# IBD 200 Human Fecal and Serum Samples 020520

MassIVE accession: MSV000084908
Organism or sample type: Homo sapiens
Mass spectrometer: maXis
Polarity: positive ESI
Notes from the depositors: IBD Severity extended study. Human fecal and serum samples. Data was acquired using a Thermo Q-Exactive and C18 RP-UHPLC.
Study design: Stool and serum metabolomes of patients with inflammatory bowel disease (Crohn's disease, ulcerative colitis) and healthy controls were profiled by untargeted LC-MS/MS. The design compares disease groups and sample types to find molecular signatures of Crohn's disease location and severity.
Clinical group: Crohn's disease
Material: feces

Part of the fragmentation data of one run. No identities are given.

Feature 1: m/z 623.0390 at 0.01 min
623.031=1.00
540.007=0.84
477.990=0.30
558.016=0.29
475.996=0.18
413.977=0.14
455.990=0.14
415.974=0.13
393.971=0.13
541.007=0.09
331.955=0.06
351.964=0.05
457.983=0.04

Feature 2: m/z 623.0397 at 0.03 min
623.032=1.00
540.006=0.92
477.989=0.37
558.017=0.31
475.995=0.18
455.987=0.17
393.971=0.15
415.972=0.13
413.977=0.11
331.953=0.09
541.011=0.09
351.962=0.08
457.983=0.06
559.023=0.05
478.984=0.04

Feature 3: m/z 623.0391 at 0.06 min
623.032=1.00
540.006=0.86
477.989=0.32
558.017=0.28
475.994=0.15
393.970=0.14
455.990=0.13
541.007=0.10
415.973=0.10
413.978=0.09
331.954=0.08
457.984=0.06
351.962=0.05
291.939=0.04

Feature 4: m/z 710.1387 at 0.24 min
89.107=1.00
72.082=0.53
201.931=0.12
122.924=0.09
223.026=0.05
90.111=0.05

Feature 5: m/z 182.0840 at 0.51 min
91.055=1.00
95.049=0.31
107.050=0.24
119.050=0.24
105.045=0.16
77.038=0.15
136.075=0.10
123.043=0.05
56.942=0.05
109.064=0.05

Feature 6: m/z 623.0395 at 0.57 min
623.032=1.00
540.006=0.92
477.991=0.31
558.018=0.28
475.992=0.18
393.971=0.16
455.990=0.14
541.010=0.12
413.978=0.09
415.972=0.09
331.955=0.08
457.987=0.05
351.960=0.05
289.944=0.04

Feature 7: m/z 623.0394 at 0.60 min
623.031=1.00
540.006=0.91
477.989=0.35
558.016=0.31
475.993=0.18
455.989=0.14
393.971=0.13
541.008=0.11
413.978=0.10
415.972=0.10
331.954=0.08
289.945=0.05
351.960=0.05
457.984=0.04
290.928=0.04

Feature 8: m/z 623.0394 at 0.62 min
623.033=1.00
540.007=0.91
477.990=0.36
558.019=0.31
475.994=0.17
393.971=0.16
455.990=0.16
415.975=0.12
413.978=0.10
541.009=0.09
331.955=0.09
351.959=0.06
478.989=0.04
457.983=0.04

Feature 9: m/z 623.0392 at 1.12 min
623.032=1.00
540.007=0.85
477.990=0.34
558.018=0.33
455.987=0.17
475.993=0.15
393.971=0.14
413.979=0.13
415.973=0.12
541.010=0.11
331.951=0.09
351.960=0.07
457.987=0.07
289.943=0.04
478.991=0.04
416.959=0.04
125.992=0.04
353.955=0.04

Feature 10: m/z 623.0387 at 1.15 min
623.033=1.00
540.005=0.82
477.990=0.31
558.017=0.26
475.995=0.16
455.989=0.15
393.971=0.14
415.973=0.11
413.977=0.09
541.010=0.08
351.962=0.07
457.982=0.06
331.956=0.06
373.965=0.05
478.987=0.04

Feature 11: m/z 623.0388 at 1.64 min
623.032=1.00
540.006=0.81
477.989=0.31
558.017=0.25
393.972=0.19
475.995=0.17
455.988=0.14
415.971=0.10
413.977=0.10
541.010=0.09
331.953=0.09
457.983=0.07
351.960=0.06
353.955=0.04

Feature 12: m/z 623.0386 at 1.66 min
623.031=1.00
540.007=0.85
558.016=0.30
477.988=0.29
475.994=0.17
455.990=0.15
393.971=0.14
415.972=0.11
541.010=0.09
413.978=0.08
331.954=0.07
457.985=0.05
351.961=0.05
478.990=0.04
290.930=0.04
353.957=0.04
289.944=0.04

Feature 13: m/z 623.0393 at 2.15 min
623.032=1.00
540.006=0.85
477.990=0.35
558.018=0.26
475.993=0.18
393.970=0.15
455.986=0.14
415.972=0.12
413.974=0.11
541.009=0.11
331.954=0.08
351.962=0.05
478.991=0.04
457.988=0.04

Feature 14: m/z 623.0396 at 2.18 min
623.032=1.00
540.007=0.84
477.989=0.28
558.016=0.25
475.992=0.17
393.972=0.15
455.989=0.13
413.979=0.10
331.955=0.09
541.008=0.08
415.975=0.07
351.962=0.07
395.965=0.05
457.985=0.05
289.944=0.04
559.017=0.04

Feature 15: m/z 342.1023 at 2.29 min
129.035=1.00
130.044=0.39
128.027=0.37
124.087=0.32
168.077=0.27
98.070=0.15
135.069=0.15
97.064=0.14
122.071=0.13
113.017=0.12
131.032=0.09
89.017=0.09
153.037=0.08
82.054=0.06
101.018=0.06
125.092=0.06
110.070=0.06
88.009=0.06

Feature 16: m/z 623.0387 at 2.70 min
540.006=1.00
623.032=0.89
477.989=0.37
558.018=0.30
393.970=0.21
475.993=0.17
455.989=0.13
541.007=0.12
413.976=0.12
415.975=0.11
331.954=0.10
351.959=0.07
289.945=0.07
457.985=0.06
353.956=0.05
269.936=0.05
395.967=0.05

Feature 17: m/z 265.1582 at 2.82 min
120.081=1.00
103.054=0.27
93.070=0.12
121.085=0.11
91.055=0.04
77.040=0.04
72.081=0.03
84.081=0.03
128.065=0.03
104.059=0.02

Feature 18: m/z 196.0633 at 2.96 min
108.044=1.00
80.050=0.84
136.040=0.37
107.048=0.13
178.048=0.07
109.048=0.06
137.041=0.05
138.950=0.04
110.059=0.04
79.994=0.03
105.047=0.03
135.043=0.03
91.054=0.03

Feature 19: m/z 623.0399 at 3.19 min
623.031=1.00
540.007=0.87
477.990=0.38
558.016=0.33
393.973=0.19
475.993=0.19
455.986=0.14
415.975=0.13
413.977=0.12
541.009=0.09
331.956=0.09
457.981=0.06
373.959=0.05
351.962=0.05
289.943=0.04
290.925=0.04

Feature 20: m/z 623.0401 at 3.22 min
623.032=1.00
540.006=0.91
477.993=0.35
558.016=0.26
455.987=0.16
475.994=0.16
393.971=0.14
415.974=0.11
413.975=0.10
541.010=0.08
331.953=0.07
351.961=0.06
457.983=0.05
289.945=0.04
290.928=0.04
125.992=0.04

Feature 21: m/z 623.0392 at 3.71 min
623.031=1.00
540.005=0.91
477.990=0.35
558.014=0.28
393.973=0.20
475.993=0.19
455.986=0.14
415.973=0.11
413.978=0.09
541.010=0.09
331.956=0.07
457.985=0.06
351.963=0.06
353.954=0.05
125.993=0.04
478.991=0.04
289.945=0.04

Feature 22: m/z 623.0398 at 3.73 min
623.031=1.00
540.006=0.88
558.017=0.27
477.990=0.26
475.994=0.19
455.989=0.15
393.974=0.15
415.972=0.13
413.977=0.09
541.012=0.08
331.957=0.06
457.983=0.05
351.963=0.05
353.955=0.04
416.961=0.04

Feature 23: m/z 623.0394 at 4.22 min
623.033=1.00
540.006=0.85
477.988=0.32
558.016=0.23
475.994=0.20
393.972=0.15
455.987=0.13
413.977=0.12
415.973=0.10
541.008=0.08
351.961=0.07
331.956=0.05
457.983=0.05
291.937=0.04

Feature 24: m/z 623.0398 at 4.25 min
623.033=1.00
540.006=0.92
477.988=0.34
558.016=0.28
455.986=0.17
475.993=0.16
393.972=0.15
541.010=0.11
413.978=0.10
415.971=0.10
331.955=0.07
351.960=0.07
457.985=0.06
353.954=0.04

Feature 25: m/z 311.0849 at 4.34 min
156.077=1.00
108.044=0.57
92.050=0.43
156.011=0.32
141.053=0.14
125.059=0.13
154.062=0.13
157.080=0.12
173.058=0.10
155.068=0.09
109.046=0.06
127.052=0.05
65.039=0.05
93.055=0.05
311.085=0.04
110.061=0.04
218.024=0.04
230.084=0.03

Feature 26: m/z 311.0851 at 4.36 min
156.077=1.00
108.045=0.63
92.050=0.48
156.011=0.20
173.059=0.15
154.061=0.14
141.054=0.10
157.080=0.07
245.105=0.06
155.069=0.06
93.057=0.05
125.059=0.05
126.067=0.05
127.050=0.05
218.024=0.05
124.051=0.04
65.039=0.04
311.081=0.04

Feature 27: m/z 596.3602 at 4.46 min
344.171=1.00
345.174=0.57
343.165=0.53
593.326=0.34
468.245=0.17
469.253=0.17
594.334=0.14
470.265=0.12
346.178=0.08
467.236=0.04
596.356=0.03
471.270=0.02
347.175=0.02

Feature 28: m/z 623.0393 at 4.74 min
623.032=1.00
540.006=0.85
477.989=0.26
558.017=0.23
475.993=0.18
455.988=0.17
393.972=0.16
415.973=0.10
541.009=0.10
331.955=0.07
413.976=0.07
457.986=0.04
478.987=0.04
351.963=0.04
290.926=0.04
125.991=0.04
274.933=0.04
287.949=0.03

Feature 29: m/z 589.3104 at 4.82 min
464.221=1.00
465.224=1.00
466.233=0.53
467.233=0.29
348.210=0.25
343.165=0.18
421.237=0.17
392.194=0.10
406.212=0.09
407.219=0.09
447.219=0.08
431.284=0.08
297.122=0.07
451.200=0.07
464.163=0.07
405.206=0.07
333.180=0.06
462.206=0.06

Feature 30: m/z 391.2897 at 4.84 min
355.264=1.00
147.117=0.44
213.164=0.41
105.070=0.30
356.264=0.30
159.117=0.28
145.102=0.27
121.102=0.24
131.085=0.23
173.133=0.21
207.140=0.20
171.118=0.20
133.103=0.20
107.086=0.19
227.181=0.16
161.133=0.15
143.086=0.15
135.118=0.15

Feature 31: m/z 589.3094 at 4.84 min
464.218=1.00
465.225=0.83
466.231=0.32
421.235=0.19
406.212=0.18
348.206=0.17
392.197=0.12
467.238=0.09
299.139=0.08
346.188=0.07
447.211=0.07
333.187=0.06
405.201=0.06
349.210=0.06
407.216=0.05
422.241=0.05
301.155=0.05
343.166=0.04

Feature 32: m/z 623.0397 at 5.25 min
540.006=1.00
477.991=0.33
558.016=0.30
475.995=0.24
393.973=0.22
455.986=0.18
415.974=0.12
413.975=0.11
541.011=0.11
331.953=0.10
351.960=0.06
353.956=0.05
457.979=0.04
289.944=0.04

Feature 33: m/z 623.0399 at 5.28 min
623.032=1.00
540.005=0.79
477.990=0.30
558.017=0.23
475.993=0.17
393.973=0.14
455.989=0.13
415.970=0.09
541.008=0.06
351.962=0.06
331.955=0.06
413.976=0.06
457.988=0.04
602.028=0.04

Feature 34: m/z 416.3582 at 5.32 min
161.133=1.00
398.343=0.56
255.212=0.50
273.221=0.36
399.351=0.22
114.090=0.19
274.226=0.17
124.112=0.13
126.128=0.13
70.066=0.12
147.118=0.10
81.070=0.09
173.132=0.09
163.113=0.08
121.099=0.08
131.086=0.08
162.138=0.08
95.088=0.07

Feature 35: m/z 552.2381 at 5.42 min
395.226=1.00
413.237=0.99
493.192=0.85
511.203=0.57
431.251=0.35
529.211=0.26
494.198=0.22
512.209=0.17
495.199=0.15
396.235=0.14
432.248=0.13
201.166=0.12
414.241=0.10
513.207=0.09
516.306=0.08
349.056=0.08
95.085=0.07
161.135=0.07

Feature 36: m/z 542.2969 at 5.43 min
162.113=1.00
483.215=0.20
163.116=0.15
381.190=0.08
339.170=0.08
123.043=0.05
398.307=0.04
484.212=0.04
278.171=0.04
473.229=0.04
186.043=0.04
420.237=0.04
95.085=0.04

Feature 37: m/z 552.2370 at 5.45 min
413.235=1.00
493.194=0.89
395.227=0.71
511.206=0.66
529.216=0.53
414.239=0.38
431.247=0.37
494.196=0.27
396.232=0.22
512.205=0.21
530.219=0.15
495.211=0.12
432.257=0.11
397.268=0.10
513.215=0.10
531.218=0.09
81.070=0.09
465.255=0.08

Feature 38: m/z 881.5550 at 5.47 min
373.273=1.00
355.264=0.74
357.279=0.54
356.265=0.20
374.281=0.20
358.278=0.07
375.286=0.05
337.248=0.05
195.093=0.04
392.288=0.04
359.176=0.03
135.118=0.03
340.076=0.03

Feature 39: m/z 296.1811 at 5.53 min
85.029=1.00
162.114=0.47
91.054=0.45
144.102=0.43
79.054=0.32
143.086=0.27
117.069=0.27
131.084=0.24
105.070=0.23
159.118=0.22
119.086=0.20
145.102=0.20
93.070=0.20
130.083=0.18
95.087=0.18
81.070=0.17
256.151=0.16
67.056=0.15

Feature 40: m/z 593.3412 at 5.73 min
180.102=1.00
303.171=0.49
304.173=0.11
181.106=0.10
343.166=0.09
344.172=0.08
124.075=0.08
468.249=0.05
469.251=0.02

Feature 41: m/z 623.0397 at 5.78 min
540.006=1.00
623.032=0.97
477.990=0.35
558.017=0.30
475.995=0.18
393.969=0.16
455.989=0.12
415.970=0.11
541.006=0.11
413.976=0.09
331.954=0.07
351.962=0.05
457.982=0.05
395.964=0.04

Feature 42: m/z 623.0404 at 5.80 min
623.033=1.00
540.007=0.94
477.989=0.34
558.016=0.30
393.971=0.16
475.995=0.16
455.989=0.13
413.977=0.11
541.010=0.09
331.952=0.09
415.977=0.08
457.986=0.06
373.966=0.04
351.964=0.04

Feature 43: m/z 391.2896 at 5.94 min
145.101=1.00
309.258=1.00
355.263=0.38
149.133=0.32
199.149=0.32
215.180=0.32
147.116=0.30
213.163=0.29
105.070=0.25
133.101=0.22
107.086=0.20
310.263=0.19
201.166=0.18
93.071=0.18
159.116=0.17
227.178=0.16
119.086=0.16
173.133=0.16

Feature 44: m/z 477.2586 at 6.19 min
449.259=1.00
431.247=0.77
413.235=0.34
450.259=0.25
395.229=0.21
432.250=0.20
467.264=0.11
414.236=0.05
80.948=0.05
451.267=0.04
339.263=0.04
82.945=0.04
468.263=0.04
357.275=0.03

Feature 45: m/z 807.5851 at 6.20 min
415.283=1.00
416.285=0.19
433.289=0.11
434.289=0.04
357.290=0.04
417.294=0.03
123.043=0.03
765.127=0.03

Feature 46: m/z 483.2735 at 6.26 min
437.264=1.00
438.265=0.34
237.111=0.11
123.041=0.11
431.247=0.06
299.258=0.05
439.270=0.05
193.080=0.04
151.073=0.04
137.056=0.04
225.077=0.04

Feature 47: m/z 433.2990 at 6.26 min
431.246=1.00
357.280=0.52
413.236=0.50
395.229=0.31
358.282=0.12
414.241=0.12
145.102=0.11
396.233=0.11
175.148=0.10
107.087=0.09
135.117=0.08
95.087=0.07
235.171=0.07
121.102=0.07
203.179=0.06
149.137=0.06
221.153=0.05
189.163=0.05

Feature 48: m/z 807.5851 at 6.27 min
415.282=1.00
416.286=0.28
433.293=0.12
417.288=0.04
357.279=0.04
434.292=0.03

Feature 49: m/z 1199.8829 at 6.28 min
807.574=1.00
415.282=0.75
808.578=0.50
416.286=0.20
809.583=0.19
433.291=0.12
434.294=0.05
810.599=0.04
417.287=0.04

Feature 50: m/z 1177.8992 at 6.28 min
357.278=1.00
785.590=0.79
375.290=0.44
786.595=0.37
358.283=0.31
787.592=0.13
767.582=0.10
393.297=0.08
376.293=0.07
768.581=0.06
339.269=0.05
359.290=0.04
377.287=0.04
1175.607=0.02
394.316=0.02

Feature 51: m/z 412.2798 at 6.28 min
357.280=1.00
397.309=0.18
358.286=0.16
163.147=0.12
135.116=0.12
209.079=0.11
197.077=0.10
195.136=0.10
249.184=0.09
181.123=0.09
340.266=0.08
149.141=0.08
187.151=0.07
167.107=0.07
247.167=0.07
105.071=0.07
349.179=0.07
139.008=0.06

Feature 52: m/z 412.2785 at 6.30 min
357.279=1.00
358.281=0.31
397.307=0.18
215.179=0.14
255.214=0.11
121.104=0.11
123.117=0.11
235.149=0.11
261.190=0.11
261.144=0.11
339.269=0.10
123.079=0.10
275.200=0.10
243.213=0.10
147.116=0.09
179.104=0.09
299.242=0.09
135.116=0.09

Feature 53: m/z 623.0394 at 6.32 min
623.031=1.00
540.007=0.83
477.989=0.32
558.018=0.28
393.972=0.17
475.992=0.15
455.990=0.14
415.975=0.10
541.008=0.10
413.980=0.09
351.962=0.07
331.956=0.07
457.983=0.05
478.992=0.05
289.943=0.05
329.958=0.04

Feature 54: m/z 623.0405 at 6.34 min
623.033=1.00
540.006=0.96
558.017=0.30
477.988=0.28
475.995=0.18
393.971=0.16
455.987=0.15
413.981=0.12
541.009=0.10
415.977=0.09
289.944=0.07
331.955=0.06
351.964=0.05
353.956=0.05
269.935=0.05
457.985=0.04
478.983=0.04
287.949=0.04

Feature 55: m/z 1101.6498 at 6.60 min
1101.636=1.00
369.158=0.04
319.112=0.03

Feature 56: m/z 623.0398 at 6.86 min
623.032=1.00
540.007=0.90
477.988=0.31
558.017=0.23
475.993=0.18
455.989=0.15
393.969=0.12
541.011=0.12
331.955=0.09
351.959=0.08
413.976=0.08
415.972=0.07
457.985=0.06
289.945=0.05
478.992=0.05
353.953=0.04

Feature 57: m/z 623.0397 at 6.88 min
623.031=1.00
540.007=0.91
477.988=0.33
558.017=0.30
393.971=0.20
475.991=0.18
455.987=0.14
413.978=0.13
541.007=0.10
415.976=0.10
331.955=0.08
351.960=0.08
478.989=0.07
457.984=0.06
290.928=0.05
291.934=0.05
292.921=0.04

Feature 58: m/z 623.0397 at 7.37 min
623.032=1.00
540.005=0.76
477.989=0.32
558.017=0.20
393.969=0.17
475.993=0.16
455.991=0.15
415.972=0.11
541.009=0.10
413.976=0.10
351.962=0.09
331.956=0.06
457.984=0.06
289.948=0.04

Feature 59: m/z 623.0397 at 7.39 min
623.032=1.00
540.005=0.95
477.990=0.31
558.017=0.26
455.987=0.16
393.971=0.16
475.996=0.13
415.976=0.10
331.953=0.09
541.011=0.08
413.975=0.08
395.968=0.06
351.961=0.05
478.994=0.05
289.945=0.05

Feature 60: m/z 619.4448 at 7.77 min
540.006=1.00
477.989=0.35
558.016=0.24
619.438=0.19
475.994=0.16
541.011=0.15
415.974=0.13
393.972=0.11
413.974=0.11
331.953=0.08
455.992=0.07
289.943=0.06
457.986=0.04
559.021=0.03
391.969=0.03
416.954=0.03
329.961=0.03
125.993=0.03

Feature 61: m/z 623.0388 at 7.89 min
540.006=1.00
623.032=0.88
477.992=0.36
558.016=0.34
455.988=0.18
415.971=0.15
475.992=0.15
541.009=0.13
393.971=0.12
331.949=0.09
413.981=0.07
353.953=0.06
457.983=0.05
290.931=0.05
395.968=0.05
351.961=0.05
478.987=0.04

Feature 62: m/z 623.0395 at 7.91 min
623.032=1.00
540.006=0.97
558.015=0.31
477.989=0.31
475.994=0.21
393.971=0.16
415.974=0.15
455.987=0.11
541.010=0.09
413.978=0.08
351.961=0.08
333.948=0.05
457.986=0.05
602.019=0.05
331.957=0.04
395.962=0.04
352.943=0.04
478.977=0.04

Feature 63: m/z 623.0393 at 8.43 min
623.031=1.00
540.007=0.82
477.990=0.32
558.021=0.26
455.987=0.15
475.992=0.15
413.979=0.12
393.968=0.12
415.971=0.10
541.006=0.07
331.954=0.07
289.943=0.05
353.957=0.05
457.984=0.04
351.958=0.04
373.960=0.04
290.933=0.04

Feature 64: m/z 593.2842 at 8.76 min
593.276=1.00
533.257=0.13
320.867=0.05
534.247=0.05
564.236=0.04
184.889=0.04
319.185=0.03
137.058=0.03
283.112=0.03
249.105=0.03

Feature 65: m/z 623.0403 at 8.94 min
540.006=1.00
623.032=0.90
477.990=0.42
558.015=0.31
455.986=0.23
475.989=0.22
415.972=0.17
393.969=0.17
413.976=0.16
331.951=0.10
541.008=0.08
333.947=0.07
373.968=0.06
351.966=0.06
291.940=0.05
269.939=0.05
411.980=0.05
478.981=0.05

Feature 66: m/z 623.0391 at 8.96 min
623.032=1.00
540.006=0.91
558.017=0.36
477.988=0.25
455.989=0.15
413.978=0.13
393.973=0.11
475.994=0.11
541.008=0.10
415.974=0.09
289.943=0.06
351.962=0.06
290.932=0.06
457.981=0.05
291.940=0.05
226.949=0.05
331.962=0.04
311.948=0.04

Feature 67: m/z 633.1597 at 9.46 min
381.192=1.00
123.043=0.88
251.127=0.70
226.953=0.68
181.084=0.68
631.506=0.67
139.074=0.66
343.137=0.66
226.878=0.60
209.080=0.59
253.084=0.59
312.144=0.58

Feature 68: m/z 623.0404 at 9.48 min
623.031=1.00
540.004=0.99
558.016=0.38
477.990=0.27
475.995=0.23
541.013=0.16
413.978=0.14
393.966=0.12
478.993=0.11
351.960=0.11
455.989=0.09
457.985=0.09
331.953=0.07
415.970=0.07
269.934=0.06
542.010=0.06
336.940=0.05
373.961=0.04

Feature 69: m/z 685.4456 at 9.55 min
685.440=1.00
251.123=0.14
216.921=0.11
179.066=0.08
237.112=0.07
221.114=0.07
181.082=0.07
253.106=0.07
351.178=0.07
307.120=0.06
309.135=0.06
195.103=0.06
249.114=0.05
193.121=0.05
211.095=0.05
307.148=0.05
339.137=0.05
367.175=0.05

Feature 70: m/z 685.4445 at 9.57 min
685.436=1.00
123.042=0.19
295.158=0.11
253.108=0.11
209.080=0.09
683.621=0.09
251.131=0.07
353.171=0.07
211.090=0.07
165.050=0.07
351.176=0.06
197.077=0.06
179.067=0.06
216.926=0.06
90.978=0.06
505.369=0.06
327.140=0.06
193.088=0.06

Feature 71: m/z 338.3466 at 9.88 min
83.086=1.00
69.071=0.96
97.102=0.90
95.086=0.81
93.070=0.67
97.064=0.61
107.086=0.59
109.101=0.57
100.076=0.51
121.101=0.45
86.060=0.43
81.071=0.42
111.081=0.39
135.117=0.38
114.092=0.35
79.054=0.30
125.096=0.27
149.132=0.27

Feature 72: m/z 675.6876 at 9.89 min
338.342=1.00
321.316=0.28
339.347=0.25
200.953=0.12
303.304=0.10
149.132=0.08
109.103=0.07
114.091=0.06
111.119=0.06
163.147=0.06
83.085=0.05
125.096=0.05
156.139=0.05
111.080=0.05
240.234=0.05
97.101=0.05
322.323=0.05
304.313=0.04

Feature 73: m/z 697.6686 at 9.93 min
360.325=1.00
361.330=0.33
226.953=0.11
237.112=0.06
158.963=0.05
90.976=0.05
267.119=0.04
123.040=0.04
191.066=0.04
211.097=0.04
695.389=0.04
336.930=0.03
209.077=0.03
265.107=0.03
321.129=0.03
277.143=0.03
218.916=0.03
295.153=0.03

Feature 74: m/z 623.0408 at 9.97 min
623.032=1.00
540.008=0.83
477.989=0.34
475.996=0.34
558.016=0.32
455.983=0.18
393.970=0.14
415.973=0.12
331.949=0.11
158.963=0.10
541.008=0.10
351.965=0.09
200.952=0.09
226.951=0.08
193.083=0.08
323.144=0.07
353.959=0.06
457.989=0.06
